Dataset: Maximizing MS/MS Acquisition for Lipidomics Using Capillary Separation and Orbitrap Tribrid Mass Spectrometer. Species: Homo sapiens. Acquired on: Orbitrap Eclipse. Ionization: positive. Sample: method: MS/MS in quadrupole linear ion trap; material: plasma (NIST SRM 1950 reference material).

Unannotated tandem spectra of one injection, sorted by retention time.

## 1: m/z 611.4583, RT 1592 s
Tall (above 50% of base peak): 499.4290 / 555.4590 | Medium (15-50%): 68.9830 / 71.0691 / 83.0711 / 97.0950 / 355.0960 / 356.0700 | Short (below 15%): 85.0981 / 443.2560

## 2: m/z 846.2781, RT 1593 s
Tall (above 50% of base peak): 286.3580 / 287.2910 | Short (below 15%): 71.0680 / 73.9951 / 85.0420 / 104.1010 / 118.0591 / 184.1060 / 185.0361 / 287.9810

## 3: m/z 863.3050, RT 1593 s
Tall (above 50% of base peak): 184.0160 / 286.2680 / 287.2680 | Medium (15-50%): 847.1760 | Short (below 15%): 185.0600 / 186.0690 / 287.9141 / 504.4341 / 554.2701 / 818.5140

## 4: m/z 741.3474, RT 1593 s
Tall (above 50% of base peak): 184.0630 / 314.3401 | Medium (15-50%): 185.0470 / 315.1971 / 600.4700 / 724.2921 | Short (below 15%): 186.1760 / 299.1481 / 600.8500 / 724.7830

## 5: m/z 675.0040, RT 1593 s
Tall (above 50% of base peak): 550.9940 | Medium (15-50%): 184.0100 / 354.6990 / 382.7600 / 424.7491 / 439.7580 / 466.8050 / 467.1600 / 508.8411 / 523.9540

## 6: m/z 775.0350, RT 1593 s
Tall (above 50% of base peak): 384.8011 / 426.8480 / 468.7891 / 510.9060 | Medium (15-50%): 184.0010 / 514.8130 / 542.8870 / 578.8250 / 591.9230 / 606.0020

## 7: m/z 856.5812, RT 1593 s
Tall (above 50% of base peak): 183.9980 / 673.6091 | Short (below 15%): 86.0480 / 125.0110 / 146.9330 / 184.9471 / 314.2891 / 504.4131 / 651.5750 / 797.5850

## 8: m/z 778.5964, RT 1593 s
Tall (above 50% of base peak): 596.5541 | Medium (15-50%): 720.6190 | Short (below 15%): 86.0541 / 146.9261 / 184.0410 / 184.9240 / 556.6591 / 597.2200 / 638.5621

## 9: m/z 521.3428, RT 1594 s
Tall (above 50% of base peak): 104.1390 / 184.0341 / 264.2440 / 265.2600 | Medium (15-50%): 105.0580 / 185.0640 / 283.2220 / 503.5570 | Short (below 15%): 95.0930 / 282.3541

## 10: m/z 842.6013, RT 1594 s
Tall (above 50% of base peak): 184.0211 / 659.4091 / 783.6320 | Medium (15-50%): 146.9100 / 659.7991 | Short (below 15%): 83.0730 / 97.1221 / 184.9820 / 501.0570 / 504.2730

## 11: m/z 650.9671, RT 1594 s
Tall (above 50% of base peak): 466.8281 / 508.7540 / 550.9551 | Medium (15-50%): 354.7451 / 382.9821 / 412.8221 / 482.1040 / 509.2160 / 523.9940 / 583.1220

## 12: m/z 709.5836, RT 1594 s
Tall (above 50% of base peak): 184.0081 / 185.1020 | Medium (15-50%): 186.0640 | Short (below 15%): 85.9760 / 552.3470 / 568.5530 / 597.3491 / 608.3901 / 664.4861 / 668.4341

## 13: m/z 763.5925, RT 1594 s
Tall (above 50% of base peak): 184.0811 | Medium (15-50%): 185.0460 / 186.0441 | Short (below 15%): 86.1080 / 87.1130 / 124.9850 / 187.0190

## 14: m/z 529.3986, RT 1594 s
Tall (above 50% of base peak): 104.1431 / 184.0741 | Medium (15-50%): 511.3781 | Short (below 15%): 86.1131 / 102.1060 / 258.1110 / 346.2330 / 417.2640 / 452.3040 / 511.8761

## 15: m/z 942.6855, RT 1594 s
Tall (above 50% of base peak): 264.2720 | Medium (15-50%): 184.0421 / 600.5820 | Short (below 15%): 97.0640 / 252.3060 / 282.0970 / 582.6841 / 604.4570 / 748.8370 / 805.9070

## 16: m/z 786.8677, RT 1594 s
Tall (above 50% of base peak): 183.0430 / 496.4481 | Medium (15-50%): 99.1240 / 126.0830 / 478.4010 / 522.4290 / 530.4020 / 603.6151 | Short (below 15%): 185.9540 / 504.4520

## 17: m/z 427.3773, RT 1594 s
Tall (above 50% of base peak): 165.0260 | Medium (15-50%): 57.0260 / 123.0980 / 163.0630 / 166.1330 / 201.9440 / 205.0921 / 216.1600 / 359.9651 | Short (below 15%): 149.0430

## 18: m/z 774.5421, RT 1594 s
Tall (above 50% of base peak): 184.0300 | Medium (15-50%): 185.0580 / 186.0280 / 650.6130 | Short (below 15%): 86.0410 / 146.9470 / 198.1200 / 314.3541 / 385.2470 / 591.6260

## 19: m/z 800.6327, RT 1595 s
Tall (above 50% of base peak): 184.0720 | Medium (15-50%): 185.0020 | Short (below 15%): 86.1090 / 104.1000 / 124.9481 / 186.0500 / 187.0860 / 198.1520 / 676.5440 / 741.4141

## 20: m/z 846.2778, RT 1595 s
Tall (above 50% of base peak): 287.3021 / 288.2520 | Medium (15-50%): 184.1051 / 286.2791 | Short (below 15%): 86.0990 / 162.9440 / 184.9620 / 287.7390 / 665.4930 / 789.7720

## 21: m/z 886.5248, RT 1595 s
Tall (above 50% of base peak): 184.1280 | Medium (15-50%): 80.9820 / 85.0491 / 86.1010 / 95.1021 / 97.0651 / 241.9891 / 328.1830 / 478.4001 / 530.3610

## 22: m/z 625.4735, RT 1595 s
Tall (above 50% of base peak): 513.4221 / 569.4561 | Medium (15-50%): 221.1071 / 225.0840 / 239.0941 / 240.0370 / 296.1920 | Short (below 15%): 222.0850 / 226.0270 / 295.1160

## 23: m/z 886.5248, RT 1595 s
Tall (above 50% of base peak): 184.0860 / 268.0420 / 284.1610 / 603.5790 | Medium (15-50%): 86.1020 / 283.8230 / 478.4760 | Short (below 15%): 530.3600 / 532.2571 / 826.9410

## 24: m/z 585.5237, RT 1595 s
Tall (above 50% of base peak): 66.9961 / 68.9810 / 81.1040 / 95.0980 | Medium (15-50%): 93.0171 / 97.0390 / 109.0640 / 121.1250 / 123.1520 / 305.2801

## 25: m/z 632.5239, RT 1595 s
Tall (above 50% of base peak): 313.2990 | Medium (15-50%): 81.0610 / 95.0840 / 109.0690 / 267.3311 / 311.2890 | Short (below 15%): 66.9420 / 71.0740 / 97.0970 / 201.2070

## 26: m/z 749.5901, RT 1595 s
Tall (above 50% of base peak): 146.9220 / 183.9861 / 625.5780 | Medium (15-50%): 603.5300 | Short (below 15%): 80.9510 / 83.0781 / 95.0991 / 163.9110 / 185.0800 / 706.5060

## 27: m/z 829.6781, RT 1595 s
Tall (above 50% of base peak): 184.0251 / 647.5911 | Medium (15-50%): 146.9411 / 771.5920 | Short (below 15%): 85.0131 / 86.0600 / 124.9960 / 185.0040 / 570.5861 / 625.4620

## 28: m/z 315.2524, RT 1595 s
Tall (above 50% of base peak): 57.0081 / 216.0940 / 227.0250 | Medium (15-50%): 54.9161 / 81.0390 / 82.0790 / 102.1250 / 123.1610 / 139.0990 / 203.1300

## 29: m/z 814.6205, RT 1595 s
Tall (above 50% of base peak): 184.1091 | Medium (15-50%): 185.0240 / 186.0331 | Short (below 15%): 86.0881 / 87.0760 / 125.0590 / 187.0520

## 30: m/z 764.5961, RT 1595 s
Tall (above 50% of base peak): 184.1270 / 185.0890 | Medium (15-50%): 186.0941 | Short (below 15%): 187.1051 / 495.2970 / 551.3600 / 607.5421 / 623.5810 / 705.4860 / 764.6010

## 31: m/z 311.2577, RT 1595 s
Tall (above 50% of base peak): 56.9400 / 69.0581 / 83.1010 / 221.0961 / 239.0271 | Medium (15-50%): 54.9810 / 81.0210 / 95.0480 / 97.0670 / 225.0150

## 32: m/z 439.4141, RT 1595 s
Tall (above 50% of base peak): 327.1180 / 383.1480 | Short (below 15%): 57.0121 / 67.0411 / 85.0751 / 113.1131 / 383.9910

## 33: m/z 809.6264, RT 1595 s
Tall (above 50% of base peak): 184.1160 | Medium (15-50%): 626.5940 | Short (below 15%): 125.0760 / 147.0051 / 185.0410 / 603.5700 / 604.6620 / 625.5780 / 750.5550

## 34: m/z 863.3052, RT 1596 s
Tall (above 50% of base peak): 184.0520 / 287.2990 / 288.2010 / 605.5621 | Medium (15-50%): 848.3570 | Short (below 15%): 185.0311 / 261.9341 / 288.9351 / 479.4350 / 506.3401

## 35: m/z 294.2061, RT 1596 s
Tall (above 50% of base peak): 221.1581 | Medium (15-50%): 56.9350 / 161.0680 / 165.0170 / 203.0840 | Short (below 15%): 123.1320 / 157.0020 / 171.0960 / 175.1881 / 179.0780

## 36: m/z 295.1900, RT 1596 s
Tall (above 50% of base peak): 225.0081 | Medium (15-50%): 73.0211 / 90.9850 / 227.0141 | Short (below 15%): 56.9411 / 95.1180 / 133.1230 / 221.0310 / 249.1511 / 277.2701

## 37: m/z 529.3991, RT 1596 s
Tall (above 50% of base peak): 104.0741 / 184.0500 | Medium (15-50%): 86.0800 / 105.0450 / 185.0840 / 471.3281 / 512.3550 | Short (below 15%): 101.9940 / 162.9520 / 369.3200

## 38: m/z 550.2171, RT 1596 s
Tall (above 50% of base peak): 441.2280 / 497.3260 | Medium (15-50%): 384.9280 / 440.2070 / 496.2860 | Short (below 15%): 222.1150 / 239.0650 / 240.1210 / 241.0741 / 384.0860

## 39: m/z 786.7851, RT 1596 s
Tall (above 50% of base peak): 86.9280 | Medium (15-50%): 182.9320 / 496.4441 / 530.4100 / 603.6700 | Short (below 15%): 99.0180 / 99.8800 / 478.3781 / 504.4620 / 522.4170

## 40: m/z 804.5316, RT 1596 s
Tall (above 50% of base peak): 496.3271 / 552.4230 / 608.4800 / 622.5861 | Medium (15-50%): 184.0641 / 495.2470 / 551.3831 / 607.5260 / 664.5341 / 746.5470

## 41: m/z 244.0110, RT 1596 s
Tall (above 50% of base peak): 54.9831 / 83.0690 | Medium (15-50%): 72.9620 / 159.9631 | Short (below 15%): 130.0150 / 132.0670 / 157.9220 / 188.1420 / 215.9431 / 226.2160

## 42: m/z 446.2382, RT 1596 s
Tall (above 50% of base peak): 99.0851 / 359.9341 | Medium (15-50%): 73.0100 / 91.0280 / 203.1580 / 204.1670 / 359.0740 | Short (below 15%): 148.9950 / 167.0280 / 341.8410

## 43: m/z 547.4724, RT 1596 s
Tall (above 50% of base peak): 547.4680 | Medium (15-50%): 95.0751 / 491.3960 | Short (below 15%): 67.0370 / 71.0350 / 80.9800 / 121.0011 / 184.0500 / 264.2991 / 265.2241

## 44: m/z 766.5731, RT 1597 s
Tall (above 50% of base peak): 102.1180 | Medium (15-50%): 103.1260 / 184.1091 | Short (below 15%): 185.1210 / 186.0480 / 496.2810 / 551.3500 / 552.3110 / 608.4130 / 664.5040

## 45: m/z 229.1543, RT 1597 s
Tall (above 50% of base peak): 100.0301 | Short (below 15%): 54.9260 / 57.0000 / 69.0270 / 87.9740 / 105.1071 / 108.0780 / 114.1000 / 115.0650 / 151.0480

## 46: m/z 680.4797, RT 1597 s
Tall (above 50% of base peak): 497.3380 / 553.4220 / 609.4500 / 665.5250 | Medium (15-50%): 496.3270 / 552.3860 / 608.4771 | Short (below 15%): 441.2061 / 495.2801 / 551.3541

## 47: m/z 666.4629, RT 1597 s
Tall (above 50% of base peak): 497.3490 / 498.3280 / 553.3500 / 554.3660 / 610.4520 | Medium (15-50%): 441.2390 / 496.3330 / 609.4481 | Short (below 15%): 442.2400 / 552.4171

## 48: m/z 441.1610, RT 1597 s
Tall (above 50% of base peak): 329.0811 / 385.1601 | Medium (15-50%): 328.0670 / 384.1160 | Short (below 15%): 56.9530 / 57.9920 / 99.0340 / 327.1650 / 352.1000 / 381.2830

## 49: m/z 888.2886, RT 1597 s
Tall (above 50% of base peak): 94.9930 / 109.1410 / 184.0340 / 328.3241 / 621.8770 | Medium (15-50%): 83.0130 / 97.0780 / 123.1610 / 267.2510 / 284.1730

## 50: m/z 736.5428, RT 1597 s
Tall (above 50% of base peak): 184.0310 / 495.3320 / 551.3810 / 607.4641 | Medium (15-50%): 185.0181 / 663.4891 | Short (below 15%): 125.0280 / 186.0670 / 439.2461 / 608.0790

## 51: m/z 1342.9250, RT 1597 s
Tall (above 50% of base peak): 495.2600 / 551.3521 / 552.3821 / 607.4120 / 608.4650 / 663.5240 / 664.4540 | Medium (15-50%): 496.2580 | Short (below 15%): 439.2080 / 663.2040

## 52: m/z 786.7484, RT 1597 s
Tall (above 50% of base peak): 183.8250 | Short (below 15%): 95.0080 / 96.9530 / 185.9120 / 478.4240 / 496.3730 / 504.4510 / 522.4400 / 530.4061 / 603.6620

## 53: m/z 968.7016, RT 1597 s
Tall (above 50% of base peak): 262.1830 | Medium (15-50%): 184.0980 / 280.2180 | Short (below 15%): 82.0710 / 250.1650 / 485.4661 / 608.5991 / 610.6410 / 626.6030 / 950.8120

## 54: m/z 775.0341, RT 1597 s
Tall (above 50% of base peak): 184.0500 / 315.3420 | Medium (15-50%): 185.0350 / 314.3371 / 356.0110 / 509.9110 / 577.9451 / 592.4860 / 651.4561 / 715.1400

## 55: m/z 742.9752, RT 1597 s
Tall (above 50% of base peak): 183.9590 | Short (below 15%): 86.0610 / 184.9500 / 412.7601 / 454.8141 / 469.7110 / 496.7910 / 511.8060 / 538.9451 / 620.9111

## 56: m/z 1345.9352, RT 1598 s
Tall (above 50% of base peak): 496.3280 / 497.2810 / 551.3461 / 552.3281 / 553.3621 / 608.4870 / 609.4370 / 664.5280 / 665.4380 | Medium (15-50%): 666.4600

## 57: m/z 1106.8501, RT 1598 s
Tall (above 50% of base peak): 607.4041 / 663.3801 | Medium (15-50%): 495.2090 / 551.1370 / 551.4500 | Short (below 15%): 129.1300 / 183.8110 / 184.1900 / 723.5460 / 742.6851

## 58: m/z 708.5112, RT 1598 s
Tall (above 50% of base peak): 495.2900 / 551.2911 / 607.4400 | Medium (15-50%): 663.5740 | Short (below 15%): 184.1030 / 185.1111 / 186.1420 / 439.2570 / 551.9130 / 664.3251

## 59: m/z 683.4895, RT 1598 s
Tall (above 50% of base peak): 497.3840 / 553.3290 / 554.3270 / 610.4711 / 666.5541 | Medium (15-50%): 496.3420 / 498.3400 / 609.4650 | Short (below 15%): 495.3790 / 552.3850

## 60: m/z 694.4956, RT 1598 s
Tall (above 50% of base peak): 495.3091 / 551.4041 / 607.4810 / 663.4720 | Short (below 15%): 184.1111 / 439.2370 / 552.3890 / 570.5460 / 607.0090 / 664.2241

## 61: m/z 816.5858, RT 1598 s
Tall (above 50% of base peak): 184.0591 | Medium (15-50%): 185.0310 / 186.0630 / 757.6050 | Short (below 15%): 124.9550 / 146.9800 / 187.1120 / 611.5381 / 633.5350 / 685.4650

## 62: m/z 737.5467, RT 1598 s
Tall (above 50% of base peak): 74.0471 / 184.0350 / 496.3410 / 552.3510 / 608.4160 / 664.5361 | Medium (15-50%): 495.3160 / 551.3270 / 607.4910 | Short (below 15%): 185.0531

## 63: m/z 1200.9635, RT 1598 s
Tall (above 50% of base peak): 264.2371 | Medium (15-50%): 520.5550 | Short (below 15%): 252.0720 / 256.1460 / 282.0070 / 284.2250 / 482.7601 / 649.4570 / 809.6490 / 1064.0090

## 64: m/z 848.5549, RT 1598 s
Tall (above 50% of base peak): 184.0461 / 287.3530 / 288.3500 | Medium (15-50%): 286.2241 | Short (below 15%): 86.1140 / 162.9620 / 185.0361 / 665.5021 / 686.4050 / 789.5810

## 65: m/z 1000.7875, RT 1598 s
Tall (above 50% of base peak): 495.2770 / 551.3660 | Medium (15-50%): 607.4150 | Short (below 15%): 439.0851 / 439.4320 / 495.7171 / 501.7670 / 663.3460 / 663.7890 / 685.5410

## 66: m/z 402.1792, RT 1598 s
Tall (above 50% of base peak): 99.0150 / 225.9940 | Medium (15-50%): 100.0270 / 171.0430 / 221.0311 / 222.0470 / 225.0720 / 239.0780 / 240.0620 / 296.1490

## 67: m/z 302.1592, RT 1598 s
Tall (above 50% of base peak): 99.1070 | Short (below 15%): 56.9150 / 81.0970 / 102.1220 / 109.0560 / 123.0500 / 140.9181 / 163.0030 / 202.0700 / 213.0220

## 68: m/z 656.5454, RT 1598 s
Tall (above 50% of base peak): 509.5041 | Medium (15-50%): 397.2340 / 411.2710 / 425.4560 | Short (below 15%): 66.9750 / 83.0481 / 85.1220 / 109.0910 / 369.2850 / 383.3260

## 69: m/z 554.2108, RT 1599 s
Tall (above 50% of base peak): 498.3360 | Medium (15-50%): 441.2620 / 442.2570 / 497.3360 | Short (below 15%): 329.0630 / 384.1920 / 385.1950 / 386.1440 / 440.2360 / 496.2520

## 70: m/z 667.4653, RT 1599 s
Tall (above 50% of base peak): 498.3260 / 499.2990 / 554.4080 / 555.3790 / 611.4440 | Medium (15-50%): 442.2080 / 497.3630 / 610.4301 | Short (below 15%): 553.3400 / 667.4570

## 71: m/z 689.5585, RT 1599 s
Tall (above 50% of base peak): 184.0421 | Short (below 15%): 86.1191 / 104.1111 / 184.9980 / 230.1610 / 340.4141 / 509.2550 / 521.4540 / 550.0301 / 570.8951

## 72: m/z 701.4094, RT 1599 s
Tall (above 50% of base peak): 184.0811 | Short (below 15%): 86.1150 / 95.1210 / 124.9490 / 337.2510 / 338.2850 / 364.2951 / 365.0710 / 577.6500 / 645.4930

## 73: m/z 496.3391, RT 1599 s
Tall (above 50% of base peak): 384.3860 / 440.0780 / 496.3460 | Medium (15-50%): 328.4080 / 383.4480 / 439.4810

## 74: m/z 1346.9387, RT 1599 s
Tall (above 50% of base peak): 496.2640 / 552.3701 / 553.4080 / 554.3561 / 608.4660 / 609.4241 / 665.4421 / 666.5660 | Medium (15-50%): 497.2250 / 610.4041

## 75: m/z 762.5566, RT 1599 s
Tall (above 50% of base peak): 184.1550 | Medium (15-50%): 184.9810 / 185.9800 | Short (below 15%): 125.1360

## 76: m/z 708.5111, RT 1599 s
Tall (above 50% of base peak): 496.3200 / 552.3530 / 608.4590 | Medium (15-50%): 495.3600 / 551.3800 / 664.4841 | Short (below 15%): 439.1580 / 440.1840 / 607.4050 / 663.4211

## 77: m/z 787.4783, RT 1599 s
Tall (above 50% of base peak): 183.9500 | Short (below 15%): 505.4460 / 522.3831 / 523.3311 / 604.6050 / 685.5081

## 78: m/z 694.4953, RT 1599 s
Tall (above 50% of base peak): 496.3550 / 552.3730 / 608.4800 | Medium (15-50%): 495.3190 / 551.3860 / 664.5090 | Short (below 15%): 439.1541 / 571.5740 / 607.3571 / 607.8580

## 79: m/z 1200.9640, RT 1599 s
Tall (above 50% of base peak): 264.1960 / 265.1991 | Medium (15-50%): 504.3491 / 520.5860 / 521.1640 / 521.6481 / 522.9680 / 649.4330 | Short (below 15%): 522.4640 / 724.2500

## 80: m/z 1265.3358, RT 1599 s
Tall (above 50% of base peak): 384.6631 / 412.7541 / 427.7580 / 454.7710 / 539.0010 / 539.8590 / 652.8400 / 653.8281 / 884.3240 / 956.2970

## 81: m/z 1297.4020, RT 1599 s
Tall (above 50% of base peak): 897.1661 / 1113.2960 / 1127.3251 / 1127.7091 | Medium (15-50%): 399.7090 / 441.7371 / 841.1200 / 1069.4341 / 1085.3621 / 1100.4460

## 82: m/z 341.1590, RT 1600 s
Tall (above 50% of base peak): 99.0420 | Medium (15-50%): 54.9950 / 72.9850 / 91.0770 / 324.9710 | Short (below 15%): 56.9900 / 70.9840 / 75.0550 / 81.0521 / 269.0760

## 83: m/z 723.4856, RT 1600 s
Tall (above 50% of base peak): 495.3430 / 496.2931 / 551.3391 / 552.3561 / 608.3790 / 664.4990 | Medium (15-50%): 146.9570 / 577.6130 / 599.5250 / 607.3911

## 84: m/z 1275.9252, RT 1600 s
Tall (above 50% of base peak): 685.5490 | Medium (15-50%): 627.6130 | Short (below 15%): 183.8170 / 184.1531 / 443.6841 / 499.3671 / 502.4391 / 557.3480 / 587.5240 / 603.3380

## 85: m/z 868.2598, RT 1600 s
Tall (above 50% of base peak): 184.1970 / 363.0400 / 504.3030 | Medium (15-50%): 128.0670 / 202.0670 / 217.1460 / 365.0510 / 512.3600 / 513.3120 / 600.5560

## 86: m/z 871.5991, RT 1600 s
Tall (above 50% of base peak): 184.1560 / 209.2121 | Medium (15-50%): 495.2521 / 607.4250 | Short (below 15%): 86.1140 / 439.3780 / 551.5110 / 663.3990 / 825.5570 / 871.6110

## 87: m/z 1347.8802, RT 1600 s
Tall (above 50% of base peak): 686.4940 / 687.4940 | Medium (15-50%): 685.5250 | Short (below 15%): 685.0970

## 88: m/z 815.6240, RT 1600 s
Tall (above 50% of base peak): 184.0341 | Medium (15-50%): 185.0341 / 186.0941 | Short (below 15%): 86.0840 / 87.0470 / 104.0840 / 125.0061 / 187.0331

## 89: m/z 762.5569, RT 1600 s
Tall (above 50% of base peak): 184.0871 | Medium (15-50%): 185.0190 / 186.0430 | Short (below 15%): 83.0871 / 125.0360 / 187.0450 / 496.2820 / 552.3121 / 608.4790

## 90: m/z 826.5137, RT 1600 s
Tall (above 50% of base peak): 184.0450 / 685.4860 | Medium (15-50%): 185.0370 / 198.0140 | Short (below 15%): 86.0150 / 104.1391 / 162.9070 / 185.9781 / 199.0000 / 767.7360

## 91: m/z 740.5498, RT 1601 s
Tall (above 50% of base peak): 184.0341 | Medium (15-50%): 184.9600 | Short (below 15%): 86.1080 / 124.9890 / 185.9921 / 313.2780 / 361.3170 / 362.2570 / 363.3970 / 599.5050

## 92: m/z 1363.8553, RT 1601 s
Tall (above 50% of base peak): 701.3770 / 702.6040 | Medium (15-50%): 702.1641 | Short (below 15%): 181.2070 / 550.9210 / 561.9990 / 603.5300 / 701.7530 / 770.3900 / 956.2441

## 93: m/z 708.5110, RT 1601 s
Tall (above 50% of base peak): 497.2881 / 552.3410 / 553.3760 / 609.4691 | Medium (15-50%): 496.3070 / 569.5670 / 608.3950 / 665.4791 | Short (below 15%): 495.3350 / 608.8071

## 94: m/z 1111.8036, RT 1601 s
Tall (above 50% of base peak): 449.3531 / 685.4880 / 686.3961 | Medium (15-50%): 264.1790 / 450.3700 | Short (below 15%): 184.0820 / 245.0730 / 262.2071 / 686.8650 / 747.4100

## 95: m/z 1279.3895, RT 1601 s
Tall (above 50% of base peak): 385.0220 / 426.8321 / 552.9171 | Medium (15-50%): 356.8681 / 384.6761 / 399.7500 / 468.8360 / 511.0780 / 813.1260 / 1085.2950

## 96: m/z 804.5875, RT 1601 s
Tall (above 50% of base peak): 495.3660 / 551.4150 / 607.4980 | Medium (15-50%): 439.3030 / 663.5500 | Short (below 15%): 142.0860 / 184.0831 / 550.9650 / 621.5470 / 745.5370

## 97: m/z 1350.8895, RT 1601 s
Tall (above 50% of base peak): 686.5130 / 687.4811 | Medium (15-50%): 685.5110 / 688.5010 | Short (below 15%): 686.0840 / 690.0020

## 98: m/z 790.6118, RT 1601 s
Tall (above 50% of base peak): 184.1400 | Medium (15-50%): 185.0571 / 186.0381 | Short (below 15%): 86.1080 / 87.0600 / 104.0980 / 125.0810 / 127.0311 / 187.0070 / 607.5350

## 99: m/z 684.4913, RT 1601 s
Tall (above 50% of base peak): 554.3080 / 555.3890 / 611.4840 / 667.5140 | Medium (15-50%): 355.0630 / 358.9781 / 429.0870 / 498.3250 / 499.3480 / 610.4401

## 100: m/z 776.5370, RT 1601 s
Tall (above 50% of base peak): 184.0780 / 495.2820 / 551.3990 / 607.3511 | Medium (15-50%): 114.0561 / 147.0020 / 387.3070 / 593.5521 / 717.5500 | Short (below 15%): 663.5330

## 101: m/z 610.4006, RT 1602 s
Tall (above 50% of base peak): 497.3330 / 498.3190 | Medium (15-50%): 441.2550 / 442.2620 / 553.3630 / 554.3450 | Short (below 15%): 355.0910 / 385.1100 / 440.2850 / 496.3190

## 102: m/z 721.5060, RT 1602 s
Tall (above 50% of base peak): 361.2180 / 364.2810 / 495.2990 / 496.3430 / 551.3790 / 552.3651 / 609.4020 | Medium (15-50%): 553.3130 / 607.4340 / 608.3931

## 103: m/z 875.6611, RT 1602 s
Tall (above 50% of base peak): 184.0031 | Medium (15-50%): 185.0750 | Short (below 15%): 87.0140 / 125.0311 / 186.1140 / 212.1460 / 464.3620 / 675.0970 / 692.6050 / 857.7480

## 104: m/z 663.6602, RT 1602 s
Tall (above 50% of base peak): 496.2450 / 551.2870 | Medium (15-50%): 440.2730 / 441.3840 / 495.4000 / 552.1170 / 607.1370 / 607.7640 | Short (below 15%): 385.8830 / 495.0700

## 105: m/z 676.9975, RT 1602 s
Tall (above 50% of base peak): 384.7580 / 426.8410 / 468.8590 / 511.0280 / 552.9920 | Medium (15-50%): 356.8920 / 398.7150 / 483.7241 / 484.2521 / 525.7720

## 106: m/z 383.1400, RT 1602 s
Tall (above 50% of base peak): 328.0750 | Medium (15-50%): 327.2120

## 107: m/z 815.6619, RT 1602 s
Tall (above 50% of base peak): 184.0831 | Medium (15-50%): 185.0350 / 186.0771 | Short (below 15%): 86.0971 / 87.0430 / 104.1421 / 125.0490 / 187.0020 / 502.3951 / 506.3441

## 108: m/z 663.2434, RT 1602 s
Tall (above 50% of base peak): 496.0930 / 551.3610 | Medium (15-50%): 440.1320 / 441.1890 / 495.1560 / 552.2060 / 607.1360 / 607.7700 | Short (below 15%): 443.5320 / 497.2910

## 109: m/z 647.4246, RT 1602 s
Tall (above 50% of base peak): 536.3550 / 592.4600 | Medium (15-50%): 184.0040 / 535.3580 | Short (below 15%): 338.0851 / 381.1561 / 429.2950 / 480.2711 / 534.9821 / 618.4620

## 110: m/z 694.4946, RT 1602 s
Tall (above 50% of base peak): 496.2870 / 497.3120 / 553.3820 / 609.3101 / 665.4950 | Medium (15-50%): 552.4580 / 608.5161 / 609.7081 | Short (below 15%): 551.2970 / 554.2480

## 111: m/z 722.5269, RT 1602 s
Tall (above 50% of base peak): 495.3040 / 551.4050 / 607.4371 | Medium (15-50%): 663.4280 | Short (below 15%): 183.9940 / 439.2640 / 550.9680 / 607.0230 / 607.9550 / 663.8870

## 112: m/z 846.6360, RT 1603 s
Tall (above 50% of base peak): 184.0220 / 665.4750 | Medium (15-50%): 185.0771 | Short (below 15%): 86.0821 / 186.1350 / 288.3271 / 325.1551 / 551.3870 / 686.5540 / 789.4680

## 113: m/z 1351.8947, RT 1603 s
Tall (above 50% of base peak): 686.4641 / 687.5540 / 688.5830 | Short (below 15%): 427.7641 / 603.5220 / 685.5350 / 687.1360 / 688.1990 / 689.1910 / 689.5170

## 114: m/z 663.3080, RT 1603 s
Tall (above 50% of base peak): 495.9570 / 551.8720 / 607.4960 | Medium (15-50%): 440.5190 / 551.0850 | Short (below 15%): 384.0530 / 441.8210 / 443.5120 / 495.0110 / 497.0530

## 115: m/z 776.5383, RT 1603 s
Tall (above 50% of base peak): 184.0270 / 496.2470 / 552.3520 / 608.3680 | Medium (15-50%): 114.0200 / 115.0551 / 146.9390 / 388.2310 / 495.2770 / 664.4690

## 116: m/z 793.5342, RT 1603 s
Tall (above 50% of base peak): 184.1451 | Medium (15-50%): 652.5110 | Short (below 15%): 86.0360 / 130.1500 / 183.8171 / 185.0681 / 186.1370 / 496.1831 / 552.1890 / 608.4000

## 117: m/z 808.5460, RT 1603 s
Tall (above 50% of base peak): 147.0190 / 184.0831 / 625.5920 | Medium (15-50%): 603.6620 / 749.5600 | Short (below 15%): 95.1031 / 125.0790 / 185.0520 / 465.2860 / 469.3330

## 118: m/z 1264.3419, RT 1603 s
Tall (above 50% of base peak): 541.0170 / 814.9481 | Medium (15-50%): 429.7050 / 513.8461 / 539.8710 / 620.8521 / 809.0980 / 843.8690 / 913.3201 / 955.1440
